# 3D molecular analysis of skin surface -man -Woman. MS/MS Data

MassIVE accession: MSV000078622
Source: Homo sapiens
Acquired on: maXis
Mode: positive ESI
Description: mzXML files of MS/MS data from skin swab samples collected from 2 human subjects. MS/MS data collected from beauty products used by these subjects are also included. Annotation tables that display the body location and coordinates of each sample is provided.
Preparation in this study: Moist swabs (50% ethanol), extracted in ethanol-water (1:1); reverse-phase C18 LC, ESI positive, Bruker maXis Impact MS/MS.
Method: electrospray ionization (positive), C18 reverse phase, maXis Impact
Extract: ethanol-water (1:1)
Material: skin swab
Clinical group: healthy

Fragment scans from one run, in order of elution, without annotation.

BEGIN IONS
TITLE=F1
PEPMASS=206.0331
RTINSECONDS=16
204.132 46
204.091 42
204.057 73
189.996 39
189.021 40
160.007 37
158.006 30
156.078 35
156.031 44
151.013 33
149.009 37
146.053 31
145.986 41
144.990 62
144.060 100
144.030 47
142.014 55
139.095 54
116.080 31
115.988 47
114.052 46
99.010 48
END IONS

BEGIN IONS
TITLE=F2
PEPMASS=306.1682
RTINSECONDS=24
304.171 59
304.140 57
303.991 59
288.159 100
270.141 61
258.128 70
250.023 64
213.051 57
207.114 57
187.144 57
185.130 59
183.118 72
177.006 65
175.070 100
174.146 70
160.133 64
120.082 57
117.061 58
113.062 76
106.047 59
102.054 62
98.117 57
END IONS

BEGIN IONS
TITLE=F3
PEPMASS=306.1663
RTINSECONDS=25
299.772 100
287.080 74
262.969 74
245.000 77
220.130 97
219.145 66
214.072 79
207.080 67
185.051 67
176.066 70
173.094 77
172.114 72
169.093 70
166.975 75
160.093 87
148.833 74
147.075 75
134.083 98
129.066 89
128.858 79
125.030 70
115.079 66
END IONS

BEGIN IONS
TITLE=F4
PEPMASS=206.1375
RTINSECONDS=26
206.139 100
204.138 13
204.115 11
189.953 13
188.117 7
188.060 14
186.997 18
186.953 11
178.993 12
163.967 9
160.060 14
156.109 8
155.920 14
155.828 7
155.067 16
145.933 16
140.102 16
120.082 23
105.934 13
81.886 13
END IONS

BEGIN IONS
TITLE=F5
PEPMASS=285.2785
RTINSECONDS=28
285.276 92
283.256 86
283.118 44
283.066 55
269.140 100
267.170 44
257.253 87
244.228 53
239.148 48
231.007 53
226.969 48
224.069 44
222.012 45
215.139 67
192.980 39
191.994 49
178.089 43
166.084 64
156.072 60
136.080 47
129.068 55
121.074 45
END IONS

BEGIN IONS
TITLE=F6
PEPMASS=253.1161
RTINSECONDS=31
251.160 33
251.088 31
237.219 36
235.115 34
210.116 31
209.110 30
208.118 38
207.106 44
191.168 14
176.904 32
166.085 100
151.146 45
133.078 34
132.084 45
130.065 39
120.099 16
120.082 68
109.029 42
91.051 32
END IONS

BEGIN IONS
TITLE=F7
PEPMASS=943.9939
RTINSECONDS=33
943.995 100
846.338 28
825.051 40
808.595 39
807.905 32
805.989 40
780.390 48
761.508 38
726.373 32
721.527 36
685.475 48
669.129 43
652.141 30
617.005 31
542.331 45
423.135 33
420.091 56
391.045 36
328.150 42
299.046 43
253.129 37
221.080 38
END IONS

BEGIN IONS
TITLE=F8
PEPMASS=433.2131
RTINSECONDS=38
431.511 44
430.177 28
390.207 32
373.119 44
371.238 35
341.103 29
340.996 40
339.025 32
315.013 36
311.069 44
242.081 30
230.149 37
229.147 44
227.079 27
226.067 29
225.104 38
206.099 35
205.098 100
188.068 60
155.037 37
146.059 40
130.042 53
END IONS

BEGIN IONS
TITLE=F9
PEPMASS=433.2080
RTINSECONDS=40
411.212 31
393.327 42
357.042 34
356.997 40
344.053 45
342.040 27
341.117 46
303.120 51
270.192 31
268.960 42
253.084 39
242.112 44
206.101 45
205.097 100
188.962 27
188.068 51
167.070 28
146.061 64
142.086 39
142.062 27
121.039 38
110.066 36
END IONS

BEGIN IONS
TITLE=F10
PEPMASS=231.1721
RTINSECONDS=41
229.213 17
229.155 81
229.118 38
229.071 17
199.130 22
196.990 18
195.073 16
184.980 18
184.117 29
183.112 100
181.100 18
174.990 19
158.957 15
149.093 17
146.971 16
145.965 16
139.079 17
128.946 16
118.085 28
117.076 15
116.066 51
88.031 19
END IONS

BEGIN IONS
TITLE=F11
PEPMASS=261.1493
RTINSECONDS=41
244.147 37
243.129 100
242.062 56
227.166 32
227.091 39
226.923 25
226.129 37
218.786 26
215.066 33
203.016 34
199.152 11
197.127 36
191.151 44
185.931 53
178.948 35
177.007 45
149.034 13
132.081 45
111.128 14
END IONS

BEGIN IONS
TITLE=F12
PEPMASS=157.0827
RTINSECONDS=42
157.085 100
155.081 28
155.030 24
139.921 3
139.049 32
130.063 28
112.112 24
112.078 25
110.071 28
97.971 15
95.083 21
95.062 28
END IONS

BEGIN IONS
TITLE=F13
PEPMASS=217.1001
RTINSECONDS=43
215.133 57
213.961 59
210.110 83
201.183 55
201.118 67
200.954 36
199.138 100
199.009 79
198.084 86
186.923 64
172.098 86
157.075 98
153.090 76
147.114 100
141.885 9
141.091 65
137.831 9
87.892 95
END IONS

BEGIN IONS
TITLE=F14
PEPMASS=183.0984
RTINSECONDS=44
183.095 66
181.065 100
167.078 55
166.130 51
165.090 34
165.050 53
159.965 25
155.071 55
147.039 41
143.995 21
143.959 37
141.953 45
141.929 33
139.961 47
130.051 54
111.996 33
END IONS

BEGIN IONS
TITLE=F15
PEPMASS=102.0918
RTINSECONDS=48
102.090 100
100.075 40
END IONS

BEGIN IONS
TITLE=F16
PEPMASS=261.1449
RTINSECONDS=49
261.144 100
256.857 10
245.153 7
244.119 15
243.232 9
243.135 8
243.060 7
242.983 7
223.143 7
223.103 8
209.988 8
203.124 9
199.096 8
198.116 7
193.005 16
190.005 11
157.085 7
144.074 7
142.937 8
136.075 9
132.099 21
112.027 8
END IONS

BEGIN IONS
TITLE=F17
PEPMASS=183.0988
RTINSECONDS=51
183.098 100
181.072 32
172.085 25
163.979 22
160.965 17
141.961 30
125.980 25
125.028 25
124.044 29
END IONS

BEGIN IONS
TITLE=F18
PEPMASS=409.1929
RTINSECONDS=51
397.014 43
393.271 38
385.226 40
367.200 33
364.257 34
326.144 47
316.987 36
313.316 34
311.968 30
280.129 36
233.038 44
228.972 32
226.064 35
206.108 38
205.096 67
199.130 42
188.072 100
184.099 32
183.100 37
159.097 32
120.082 38
117.056 38
END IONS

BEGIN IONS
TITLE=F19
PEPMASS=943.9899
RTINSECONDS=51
943.996 100
807.893 25
751.932 19
751.157 18
748.601 20
739.210 24
699.094 26
696.051 16
667.960 26
624.849 20
600.520 20
545.817 23
520.411 17
469.108 26
368.135 23
301.055 27
295.183 34
266.931 32
264.831 17
226.001 23
211.100 31
120.079 33
END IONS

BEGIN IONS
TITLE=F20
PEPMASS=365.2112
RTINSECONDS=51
348.304 36
341.191 35
336.991 15
327.198 26
283.162 29
281.183 33
277.060 30
257.045 25
251.147 43
248.078 38
239.126 47
224.898 30
205.094 37
204.067 27
200.069 50
188.066 100
176.996 37
159.098 44
146.056 32
144.079 41
136.075 35
113.972 24
END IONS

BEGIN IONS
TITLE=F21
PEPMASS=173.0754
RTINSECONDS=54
173.075 100
171.099 26
171.073 40
162.822 46
158.090 36
155.116 25
141.091 37
136.973 30
129.093 43
101.067 31
END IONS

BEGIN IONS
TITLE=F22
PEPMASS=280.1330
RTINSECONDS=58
265.246 44
258.256 100
246.226 50
245.106 39
237.017 73
233.972 21
209.035 56
199.158 27
163.150 77
149.025 90
144.112 77
139.110 71
134.095 69
129.985 24
119.081 79
102.048 79
END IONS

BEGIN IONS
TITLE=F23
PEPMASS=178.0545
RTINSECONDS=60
176.126 30
176.095 20
160.161 19
159.074 33
158.112 37
143.952 20
143.105 100
142.941 5
141.095 47
135.000 42
129.958 33
114.074 10
95.968 30
END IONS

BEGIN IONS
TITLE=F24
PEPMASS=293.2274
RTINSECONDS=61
291.121 31
291.046 13
276.206 24
269.973 20
251.098 39
248.110 38
237.035 28
235.059 40
223.040 25
219.060 35
188.115 33
183.100 29
167.106 21
165.053 34
161.145 25
160.132 100
160.053 13
159.090 36
158.889 29
131.006 39
130.049 35
120.077 43
END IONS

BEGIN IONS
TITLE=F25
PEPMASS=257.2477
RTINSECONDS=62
257.246 43
255.191 59
255.120 100
240.158 46
239.166 76
239.147 38
221.041 35
187.164 57
185.072 67
177.166 44
171.144 51
167.147 35
163.152 49
158.100 73
157.080 35
153.125 62
147.114 34
134.042 35
128.055 48
111.113 46
END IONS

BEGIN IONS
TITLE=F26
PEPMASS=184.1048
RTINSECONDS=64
182.073 77
170.143 64
169.088 75
167.103 93
165.087 46
155.066 73
141.962 73
141.091 100
140.959 57
137.070 79
127.976 71
125.059 75
115.963 88
109.098 93
98.051 9
78.037 9
END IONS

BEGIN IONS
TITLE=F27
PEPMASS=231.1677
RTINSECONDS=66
231.168 100
229.216 34
229.154 94
229.118 67
223.102 39
215.975 54
212.050 44
208.980 36
200.977 38
199.001 35
196.111 41
191.179 57
185.162 36
185.040 49
159.929 41
158.963 35
144.978 36
128.987 47
120.088 39
118.087 50
116.072 39
95.050 47
END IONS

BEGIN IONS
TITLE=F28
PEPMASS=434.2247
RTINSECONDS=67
434.223 26
417.089 37
376.830 40
376.174 30
370.195 30
367.009 33
350.007 46
325.171 33
303.093 39
286.063 41
232.215 6
231.179 24
217.131 42
209.055 23
205.092 100
189.074 42
188.069 49
159.090 43
144.078 41
142.064 51
END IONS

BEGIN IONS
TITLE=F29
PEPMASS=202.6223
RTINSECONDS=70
200.977 14
197.035 8
188.070 100
187.109 12
187.008 9
184.961 9
183.069 10
171.115 9
170.066 12
162.112 9
146.062 24
144.081 31
143.067 10
142.065 15
138.976 17
132.104 17
132.080 10
132.001 13
118.064 33
107.084 10
83.936 7
END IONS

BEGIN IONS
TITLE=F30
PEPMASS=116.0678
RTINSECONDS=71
116.070 38
114.110 58
114.089 100
114.051 42
110.975 39
98.951 29
END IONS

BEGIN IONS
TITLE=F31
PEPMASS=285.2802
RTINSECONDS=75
285.281 100
283.286 28
283.178 29
283.142 18
283.109 25
268.971 19
268.005 26
266.142 19
244.997 12
243.225 14
243.144 26
242.964 20
241.020 23
231.180 32
227.097 25
223.099 29
199.172 13
177.922 25
163.160 31
121.100 39
118.985 33
99.044 28
END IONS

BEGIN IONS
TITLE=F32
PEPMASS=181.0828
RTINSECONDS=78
179.062 27
166.114 45
163.147 38
147.046 17
142.955 35
141.956 100
141.105 41
136.077 27
135.076 58
125.101 29
121.026 37
115.056 34
89.999 59
END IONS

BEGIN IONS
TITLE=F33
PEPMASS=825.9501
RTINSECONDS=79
821.983 66
772.936 74
748.351 54
739.736 49
735.968 46
732.516 52
732.026 55
693.932 52
673.481 63
663.062 45
641.098 49
612.918 57
536.041 12
521.534 100
493.014 29
452.942 46
449.079 40
418.892 68
413.253 52
369.890 78
363.650 25
156.161 43
END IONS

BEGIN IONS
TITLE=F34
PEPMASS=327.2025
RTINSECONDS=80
325.193 51
310.265 18
309.204 52
300.969 8
286.278 34
286.241 23
285.276 100
285.188 51
265.282 21
265.110 28
265.068 38
263.130 35
262.025 35
213.109 40
190.868 62
171.918 60
164.061 48
115.032 53
92.066 55
END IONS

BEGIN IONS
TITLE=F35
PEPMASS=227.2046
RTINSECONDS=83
225.107 48
225.068 51
211.008 35
207.051 100
189.088 60
188.964 40
186.951 43
169.971 58
166.053 34
163.941 37
152.043 29
145.924 39
142.991 60
142.960 46
123.115 37
118.081 33
116.074 49
END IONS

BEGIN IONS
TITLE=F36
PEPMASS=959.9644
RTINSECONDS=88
959.953 100
840.033 30
822.172 32
802.856 17
771.111 31
752.981 38
700.891 21
687.796 15
681.786 30
668.964 44
659.945 37
537.291 5
448.034 31
436.092 25
386.661 34
327.094 33
305.238 6
285.111 56
129.104 61
END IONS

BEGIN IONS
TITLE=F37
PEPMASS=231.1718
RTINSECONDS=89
231.170 100
229.218 46
229.197 16
229.149 23
216.139 23
211.008 19
205.006 27
204.044 26
189.923 20
185.162 6
183.999 22
180.980 15
158.965 20
155.106 18
132.095 14
118.084 18
117.069 24
116.964 24
116.070 26
111.874 18
END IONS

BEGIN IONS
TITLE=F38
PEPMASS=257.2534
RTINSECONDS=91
255.182 49
255.122 48
247.224 59
239.161 41
237.219 38
223.204 100
219.208 68
216.186 60
215.969 59
197.994 35
195.054 37
184.989 70
174.990 71
165.088 40
153.085 65
END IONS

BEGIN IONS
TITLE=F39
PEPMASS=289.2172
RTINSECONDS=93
273.079 23
257.211 49
231.161 49
230.998 28
228.154 26
208.078 47
207.068 52
188.071 51
165.053 47
162.071 40
158.120 51
152.987 40
140.107 52
140.046 29
139.126 47
139.040 60
133.023 35
127.037 57
124.045 100
123.044 46
119.046 52
108.950 47
END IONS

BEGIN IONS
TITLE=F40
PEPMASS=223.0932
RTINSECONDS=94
223.091 100
221.094 46
204.107 24
183.983 38
182.953 39
181.052 28
178.964 24
176.082 33
163.968 13
143.964 21
131.004 35
125.130 23
END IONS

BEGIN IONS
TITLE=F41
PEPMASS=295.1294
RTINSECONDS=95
293.243 23
280.150 16
278.095 15
267.166 16
257.249 36
247.089 19
235.085 15
231.940 20
182.076 26
166.087 17
165.057 15
163.147 16
160.133 100
159.110 16
153.063 19
149.129 17
142.129 17
136.078 18
120.081 16
103.051 16
97.867 18
93.876 16
END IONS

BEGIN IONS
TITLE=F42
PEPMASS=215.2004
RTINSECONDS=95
205.993 60
200.120 46
199.102 82
195.958 12
178.033 42
176.854 11
174.990 82
174.159 81
119.096 100
END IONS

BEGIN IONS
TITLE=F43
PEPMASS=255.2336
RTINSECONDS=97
253.109 42
241.153 61
239.151 91
237.072 100
230.989 50
216.988 43
211.989 50
202.116 46
196.058 54
181.052 38
179.182 52
176.026 58
163.076 49
151.095 50
146.996 54
139.105 51
133.090 39
130.997 39
125.133 52
123.077 46
104.849 37
78.885 57
END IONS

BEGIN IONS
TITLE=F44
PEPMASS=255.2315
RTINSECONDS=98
255.231 100
253.094 59
240.152 38
239.151 49
238.075 30
238.008 73
237.225 51
227.130 56
220.210 66
219.210 51
213.002 42
200.898 32
199.186 49
197.052 59
195.004 46
171.133 43
160.988 56
153.125 67
143.046 34
137.024 61
134.093 66
89.053 34
END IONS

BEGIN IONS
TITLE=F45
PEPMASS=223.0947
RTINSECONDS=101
223.094 100
221.082 4
207.109 12
201.994 14
201.858 16
200.035 11
199.060 12
194.115 11
189.126 17
182.953 10
177.011 20
176.031 13
175.090 17
162.046 15
161.051 8
160.081 17
144.000 9
143.084 5
141.960 11
141.060 11
130.995 11
END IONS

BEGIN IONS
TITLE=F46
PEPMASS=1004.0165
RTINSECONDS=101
948.192 8
945.993 11
944.991 20
943.997 100
892.839 4
882.166 10
876.943 16
850.738 16
846.390 15
841.741 20
808.634 10
806.073 16
804.870 6
711.978 7
644.145 10
598.065 4
574.849 8
539.549 15
535.244 12
471.248 11
442.897 14
164.926 17
END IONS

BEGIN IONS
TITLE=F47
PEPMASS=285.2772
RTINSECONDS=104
285.277 100
283.266 10
283.152 42
267.247 29
257.256 34
257.102 48
255.023 23
243.235 35
237.992 34
236.882 22
234.225 24
223.111 21
223.084 28
196.192 16
195.067 32
195.012 15
194.046 23
187.016 30
177.108 16
137.134 35
116.074 23
END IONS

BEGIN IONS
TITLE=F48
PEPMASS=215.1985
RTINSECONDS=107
215.196 62
199.946 81
199.136 83
198.109 71
183.099 78
177.161 71
177.005 64
144.077 86
126.972 71
111.117 100
85.033 9
END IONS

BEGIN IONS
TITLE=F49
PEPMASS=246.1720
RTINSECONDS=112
246.169 84
244.232 86
244.067 67
236.135 82
229.147 78
227.202 78
227.127 78
226.046 92
226.013 100
211.092 76
194.781 49
186.032 98
185.078 92
183.133 90
181.082 63
169.080 88
163.005 71
144.076 65
END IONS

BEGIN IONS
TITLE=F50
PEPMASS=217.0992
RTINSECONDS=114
217.100 100
201.107 27
197.116 18
188.085 24
184.102 25
183.942 13
183.099 28
174.993 38
173.073 36
171.100 23
167.104 21
165.095 30
159.108 25
159.090 25
154.809 33
145.079 14
144.078 70
143.072 28
136.933 40
124.997 34
118.992 34
99.038 21
END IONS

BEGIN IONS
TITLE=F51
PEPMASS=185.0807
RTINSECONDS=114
185.082 100
183.096 52
169.111 43
169.039 53
167.109 48
165.090 57
165.062 46
153.080 42
151.080 48
143.964 43
143.091 33
141.955 52
138.098 53
137.094 36
137.064 64
133.945 41
125.987 53
123.084 34
118.963 56
113.961 57
97.966 37
93.068 57
END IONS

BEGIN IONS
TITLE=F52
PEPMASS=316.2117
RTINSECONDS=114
316.211 100
314.116 44
307.119 51
300.269 46
300.155 45
285.074 62
283.189 53
277.067 35
272.176 48
265.178 41
261.216 44
244.117 32
240.020 48
238.893 41
237.078 33
227.004 54
217.146 28
204.149 46
200.081 62
164.978 49
156.072 49
129.102 56
END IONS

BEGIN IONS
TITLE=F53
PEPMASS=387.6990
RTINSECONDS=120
386.129 74
386.039 100
385.083 64
344.116 82
321.057 84
315.034 72
309.204 84
292.096 88
279.098 74
279.058 76
271.171 82
262.047 96
220.045 86
218.074 96
213.074 82
201.137 60
199.150 70
182.050 74
180.084 78
136.931 70
135.042 60
127.151 58
END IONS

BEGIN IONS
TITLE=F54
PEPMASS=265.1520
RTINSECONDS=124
263.147 65
249.152 48
247.177 43
235.115 52
234.075 43
225.027 97
211.115 63
203.115 37
200.114 37
199.116 80
195.015 68
176.901 87
173.097 67
166.086 67
161.062 72
120.083 88
102.049 100
END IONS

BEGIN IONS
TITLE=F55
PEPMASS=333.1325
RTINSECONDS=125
325.089 43
318.182 38
305.690 38
286.080 40
273.118 45
270.039 35
260.907 43
260.066 41
257.249 36
240.736 36
217.064 37
205.107 36
201.094 36
196.058 33
185.124 40
168.072 35
167.069 100
146.020 42
137.060 71
123.051 50
116.064 37
109.037 40
END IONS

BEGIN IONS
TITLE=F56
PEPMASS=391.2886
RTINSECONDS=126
389.231 33
389.176 100
384.379 57
364.144 45
328.063 38
320.986 38
317.132 34
312.904 50
291.080 32
284.127 37
267.084 31
267.012 33
261.152 31
223.105 31
193.085 32
185.013 35
176.092 33
165.098 33
150.040 35
140.086 31
136.073 33
76.052 30
END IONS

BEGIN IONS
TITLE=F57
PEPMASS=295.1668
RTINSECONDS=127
293.249 75
293.124 35
293.101 22
257.240 35
257.077 31
251.113 39
245.119 24
237.066 31
235.206 33
225.074 33
213.019 47
203.013 36
179.017 21
178.081 24
174.990 30
167.065 33
166.078 24
160.135 100
136.077 67
135.123 32
119.048 29
110.102 36
END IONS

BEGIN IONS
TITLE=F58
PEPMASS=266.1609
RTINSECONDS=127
264.144 65
247.144 100
231.140 59
229.036 49
226.061 60
219.994 56
214.025 35
213.077 19
202.128 97
192.052 43
190.093 95
182.087 60
180.076 68
179.051 67
177.010 92
167.974 78
166.091 63
163.139 81
149.134 63
133.083 84
120.079 32
98.031 57
END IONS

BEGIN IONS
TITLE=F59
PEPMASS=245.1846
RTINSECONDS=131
245.185 100
243.228 19
243.166 16
243.123 14
242.270 15
239.130 21
226.157 16
225.021 13
216.033 16
209.047 14
207.102 14
205.988 16
204.921 16
191.140 15
184.994 15
175.143 20
175.056 21
167.067 23
153.090 18
151.041 19
133.097 15
125.055 15
END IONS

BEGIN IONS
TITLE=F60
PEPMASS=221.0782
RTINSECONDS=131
221.080 100
219.136 47
219.063 59
206.113 38
193.049 43
181.063 41
178.108 51
167.109 52
165.075 38
160.131 27
154.035 67
147.051 58
124.086 26
END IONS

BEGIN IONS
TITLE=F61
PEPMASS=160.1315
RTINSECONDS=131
160.132 100
158.155 49
155.104 43
155.002 37
144.076 41
141.957 50
141.087 42
128.944 35
118.101 36
117.056 41
114.127 45
113.071 34
END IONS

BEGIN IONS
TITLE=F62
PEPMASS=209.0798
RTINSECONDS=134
209.079 100
207.198 20
177.052 38
163.038 42
163.015 42
119.838 16
END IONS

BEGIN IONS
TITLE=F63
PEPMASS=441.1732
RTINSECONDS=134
441.170 100
437.202 17
407.183 15
402.202 15
395.165 15
369.067 18
341.118 16
327.138 22
299.115 17
284.118 15
284.000 21
264.042 17
263.079 15
245.181 19
241.134 16
236.099 23
214.084 22
185.032 19
164.995 17
151.041 15
142.958 15
136.071 15
END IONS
